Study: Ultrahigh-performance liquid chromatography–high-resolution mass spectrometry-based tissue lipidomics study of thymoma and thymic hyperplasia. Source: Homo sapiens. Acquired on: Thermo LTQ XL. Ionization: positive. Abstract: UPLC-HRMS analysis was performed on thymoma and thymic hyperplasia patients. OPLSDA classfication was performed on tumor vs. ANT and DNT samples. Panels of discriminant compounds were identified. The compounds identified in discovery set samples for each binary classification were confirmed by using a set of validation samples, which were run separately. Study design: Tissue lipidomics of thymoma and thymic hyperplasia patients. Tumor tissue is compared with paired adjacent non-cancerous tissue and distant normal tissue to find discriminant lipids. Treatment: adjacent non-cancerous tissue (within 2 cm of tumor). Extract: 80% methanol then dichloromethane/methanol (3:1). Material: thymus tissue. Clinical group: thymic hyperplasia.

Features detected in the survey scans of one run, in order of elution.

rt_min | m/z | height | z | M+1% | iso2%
16.50 | 218.196 | 4.3e4 | 2 | 21 | -
16.50 | 224.699 | 2.9e4 | - | - | -
16.50 | 899.722 | 2.8e4 | - | - | -
16.50 | 879.731 | 2.7e4 | - | - | -
16.50 | 218.446 | 2.3e4 | - | - | -
16.50 | 856.746 | 2.3e4 | - | - | -
16.50 | 846.675 | 2.2e4 | 1 | 62 | -
16.50 | 224.950 | 1.9e4 | - | - | -
16.50 | 914.790 | 1.7e4 | - | - | -
16.50 | 339.336 | 1.3e4 | - | - | -
16.50 | 601.477 | 1.1e4 | - | - | -
16.52 | 198.082 | 5.4e4 | - | - | -
16.52 | 199.953 | 3.6e4 | - | - | -
16.52 | 846.808 | 3.5e4 | - | - | -
16.52 | 903.809 | 3.4e4 | - | - | -
16.52 | 1154.907 | 3.4e4 | 1 | 57 | -
16.52 | 873.861 | 3.3e4 | 1 | 42 | -
16.52 | 873.651 | 2.6e4 | - | - | -
16.52 | 799.806 | 2.2e4 | - | - | -
16.52 | 855.742 | 1.7e4 | - | - | -
16.52 | 873.066 | 1.5e4 | - | - | -
16.52 | 873.555 | 1.4e4 | 3 | 197 | -
16.52 | 873.611 | 1.3e4 | - | - | -
16.53 | 919.713 | 9.9e4 | 1 | 61 | -
16.53 | 899.747 | 6.7e4 | 1 | 39 | -
16.53 | 874.815 | 4.6e4 | - | - | -
16.53 | 384.336 | 3.6e4 | - | - | -
16.53 | 872.632 | 2.4e4 | - | - | -
16.53 | 848.798 | 1.8e4 | - | - | -
16.53 | 872.581 | 1.8e4 | 3 | 136 | -
16.53 | 872.997 | 1.8e4 | - | - | -
16.53 | 873.030 | 1.7e4 | - | - | -
16.53 | 241.603 | 1.1e4 | - | - | -
16.54 | 903.739 | 1.1e5 | - | - | -
16.54 | 1136.904 | 6.8e4 | 1 | 73 | 27
16.54 | 872.896 | 3.9e4 | 1 | 61 | -
16.54 | 199.955 | 3.7e4 | - | - | -
16.54 | 872.937 | 2.7e4 | - | - | -
16.54 | 820.713 | 2.7e4 | - | - | -
16.54 | 872.642 | 2.4e4 | 3 | 103 | -
16.54 | 850.764 | 2.3e4 | - | - | -
16.54 | 942.812 | 2.2e4 | 1 | 45 | -
16.54 | 929.823 | 1.7e4 | - | - | -
16.54 | 1043.837 | 1.3e4 | - | - | -
16.54 | 910.785 | 1.3e4 | - | - | -
16.54 | 198.001 | 1.2e4 | - | - | -
16.54 | 868.740 | 1.2e4 | - | - | -
16.56 | 1128.891 | 4.7e4 | 1 | 60 | -
16.56 | 873.700 | 3.7e4 | - | - | -
16.56 | 898.708 | 3.3e4 | - | - | -
16.56 | 199.957 | 2.8e4 | - | - | -
16.56 | 899.860 | 2.0e4 | - | - | -
16.56 | 227.164 | 1.5e4 | - | - | -
16.56 | 167.013 | 1.5e4 | - | - | -
16.56 | 280.264 | 1.2e4 | - | - | -
16.56 | 103.122 | 1.1e4 | - | - | -
16.56 | 1112.896 | 1.1e4 | - | - | -
16.57 | 898.845 | 2.9e4 | - | - | -
16.57 | 847.719 | 1.8e4 | - | - | -
16.57 | 102.981 | 1.3e4 | - | - | -
16.59 | 1196.917 | 6.8e4 | 1 | 72 | -
16.59 | 1110.890 | 2.8e4 | - | - | -
16.59 | 905.746 | 2.1e4 | - | - | -
16.59 | 431.352 | 1.4e4 | - | - | -
16.59 | 915.795 | 1.2e4 | - | - | -
16.59 | 882.761 | 1.2e4 | - | - | -
16.60 | 872.732 | 8.9e4 | - | - | -
16.60 | 783.726 | 3.1e4 | - | - | -
16.60 | 940.830 | 1.3e4 | 1 | 55 | -
16.60 | 1146.902 | 1.3e4 | - | - | -
16.60 | 820.788 | 1.3e4 | - | - | -
16.62 | 898.866 | 2.6e4 | - | - | -
16.62 | 1124.905 | 1.8e4 | - | - | -
16.63 | 912.800 | 3.5e4 | 1 | 65 | -
16.63 | 485.466 | 1.1e4 | - | - | -
16.63 | 954.849 | 1.1e4 | - | - | -
16.65 | 1172.918 | 4.3e4 | 1 | 86 | 37
16.65 | 114.066 | 2.2e4 | - | - | -
16.66 | 782.723 | 5.5e4 | - | - | -
16.66 | 102.757 | 5.2e4 | - | - | -
16.66 | 914.815 | 3.4e4 | 1 | 41 | -
16.66 | 102.869 | 2.7e4 | - | - | -
16.68 | 952.836 | 2.9e4 | - | - | -
16.68 | 1198.930 | 2.2e4 | - | - | -
16.68 | 620.976 | 1.4e4 | 2 | 121 | -
16.68 | 945.728 | 1.4e4 | - | - | -
16.69 | 384.336 | 2.9e4 | - | - | -
16.69 | 1106.895 | 2.0e4 | 1 | 85 | -
16.69 | 251.144 | 1.3e4 | - | - | -
16.71 | 104.115 | 1.2e4 | - | - | -
16.72 | 853.726 | 8.0e4 | - | - | -
16.72 | 870.703 | 2.8e4 | - | - | -
16.72 | 827.710 | 2.7e4 | 1 | 56 | -
16.72 | 199.952 | 2.3e4 | - | - | -
16.72 | 843.685 | 2.0e4 | - | - | -
16.74 | 848.850 | 2.7e4 | - | - | -
16.74 | 338.328 | 2.2e4 | - | - | -
16.74 | 799.803 | 1.8e4 | - | - | -
16.75 | 849.805 | 4.4e4 | - | - | -
16.75 | 429.520 | 2.5e4 | - | - | -
16.75 | 905.824 | 2.4e4 | - | - | -
16.75 | 874.560 | 1.8e4 | 3 | 208 | -
16.75 | 1046.854 | 1.2e4 | - | - | -
16.75 | 241.606 | 1.2e4 | - | - | -
16.77 | 1180.923 | 6.1e4 | 1 | 73 | 30
16.77 | 218.700 | 4.6e4 | 2 | 24 | -
16.77 | 338.333 | 2.9e4 | - | - | -
16.77 | 428.336 | 2.7e4 | - | - | -
16.77 | 874.994 | 2.4e4 | - | - | -
16.77 | 212.196 | 1.9e4 | - | - | -
16.77 | 225.454 | 1.4e4 | - | - | -
16.77 | 1189.067 | 1.3e4 | 1 | 76 | -
16.78 | 875.748 | 1.0e5 | 1 | 28 | -
16.78 | 283.742 | 7.5e4 | - | - | -
16.78 | 903.840 | 4.2e4 | - | - | -
16.78 | 869.701 | 3.8e4 | - | - | -
16.78 | 849.735 | 3.5e4 | 1 | 36 | -
16.78 | 1138.919 | 3.4e4 | 1 | 75 | -
16.78 | 225.203 | 2.6e4 | - | - | -
16.78 | 218.950 | 2.6e4 | - | - | -
16.78 | 852.781 | 2.5e4 | - | - | -
16.78 | 822.719 | 1.9e4 | - | - | -
16.78 | 875.168 | 1.9e4 | 2 | 115 | -
16.78 | 874.546 | 1.6e4 | 2 | 118 | -
16.78 | 826.769 | 1.3e4 | - | - | -
16.78 | 1137.907 | 1.3e4 | - | - | -
16.78 | 875.594 | 1.3e4 | 3 | 116 | -
16.78 | 221.916 | 1.2e4 | - | - | -
16.78 | 601.471 | 1.2e4 | - | - | -
16.78 | 601.483 | 1.1e4 | - | - | -
16.78 | 413.382 | 1.1e4 | - | - | -
16.80 | 874.702 | 6.5e4 | 1 | 54 | -
16.80 | 874.867 | 6.3e4 | 1 | 47 | 19
16.80 | 198.079 | 6.1e4 | - | - | -
16.80 | 874.915 | 4.6e4 | 1 | 47 | -
16.80 | 199.954 | 3.9e4 | - | - | -
16.80 | 875.869 | 3.9e4 | 1 | 30 | -
16.80 | 875.705 | 3.4e4 | - | - | -
16.80 | 900.720 | 3.2e4 | 1 | 60 | -
16.80 | 1130.908 | 3.0e4 | 1 | 93 | -
16.80 | 900.937 | 2.5e4 | - | - | -
16.80 | 900.733 | 2.2e4 | 1 | 88 | -
16.80 | 966.430 | 1.7e4 | - | - | -
16.80 | 848.894 | 1.6e4 | - | - | -
16.80 | 1112.908 | 1.5e4 | - | - | -
16.80 | 892.795 | 1.3e4 | - | - | -
16.80 | 900.999 | 1.3e4 | - | - | -
16.80 | 919.813 | 1.3e4 | - | - | -
16.80 | 944.825 | 1.3e4 | 1 | 89 | -
16.80 | 218.825 | 1.2e4 | - | - | -
16.81 | 848.828 | 2.4e4 | - | - | -
16.81 | 429.528 | 1.9e4 | - | - | -
16.81 | 1113.911 | 1.8e4 | - | - | -
16.81 | 916.807 | 1.7e4 | - | - | -
16.81 | 900.677 | 1.1e4 | - | - | -
16.83 | 880.742 | 9.8e4 | 1 | 33 | 12
16.83 | 1156.923 | 3.9e4 | 1 | 76 | 41
16.83 | 199.956 | 2.8e4 | - | - | -
16.83 | 874.618 | 2.4e4 | - | - | -
16.83 | 1045.853 | 1.5e4 | - | - | -
16.83 | 618.507 | 1.4e4 | - | - | -
16.83 | 1199.937 | 1.3e4 | - | - | -
16.83 | 315.566 | 1.1e4 | - | - | -
16.84 | 905.754 | 9.4e4 | 1 | 58 | 19
16.84 | 198.082 | 5.3e4 | - | - | -
16.84 | 854.729 | 4.9e4 | - | - | -
16.84 | 918.810 | 2.6e4 | - | - | -
16.84 | 874.967 | 2.0e4 | - | - | -
16.84 | 102.981 | 1.3e4 | - | - | -
16.86 | 921.728 | 6.2e4 | 1 | 80 | -
16.87 | 916.830 | 2.3e4 | 1 | 77 | -
16.87 | 1174.934 | 1.7e4 | 1 | 85 | -
16.87 | 812.761 | 1.4e4 | - | - | -
16.90 | 914.815 | 3.1e4 | 1 | 77 | -
16.90 | 874.903 | 1.4e4 | - | - | -
16.93 | 952.831 | 4.6e4 | 1 | 71 | -
16.93 | 1108.910 | 2.2e4 | 1 | 86 | 36
16.93 | 621.984 | 1.4e4 | 2 | 88 | -
16.95 | 810.755 | 1.0e5 | 1 | 46 | -
16.95 | 384.336 | 2.9e4 | - | - | -
16.95 | 198.076 | 2.8e4 | - | - | -
16.95 | 838.777 | 2.7e4 | - | - | -
16.96 | 384.330 | 1.4e4 | - | - | -
16.96 | 429.390 | 1.2e4 | - | - | -
16.99 | 198.080 | 2.5e4 | - | - | -
17.01 | 956.862 | 1.8e4 | - | - | -
17.01 | 384.322 | 1.3e4 | - | - | -
17.02 | 877.850 | 4.2e4 | 1 | 42 | -
17.02 | 905.856 | 2.3e4 | - | - | -
17.02 | 920.826 | 1.2e4 | - | - | -
17.04 | 100.538 | 1.1e5 | - | - | -
17.04 | 897.730 | 8.6e4 | 1 | 54 | 23
17.04 | 923.744 | 4.7e4 | - | - | -
17.04 | 908.773 | 4.2e4 | - | - | -
17.04 | 198.082 | 3.9e4 | - | - | -
17.04 | 880.809 | 3.0e4 | 1 | 21 | -
17.04 | 903.792 | 2.3e4 | - | - | -
17.04 | 219.203 | 2.2e4 | - | - | -
17.04 | 429.516 | 1.4e4 | - | - | -
17.04 | 966.405 | 1.2e4 | - | - | -
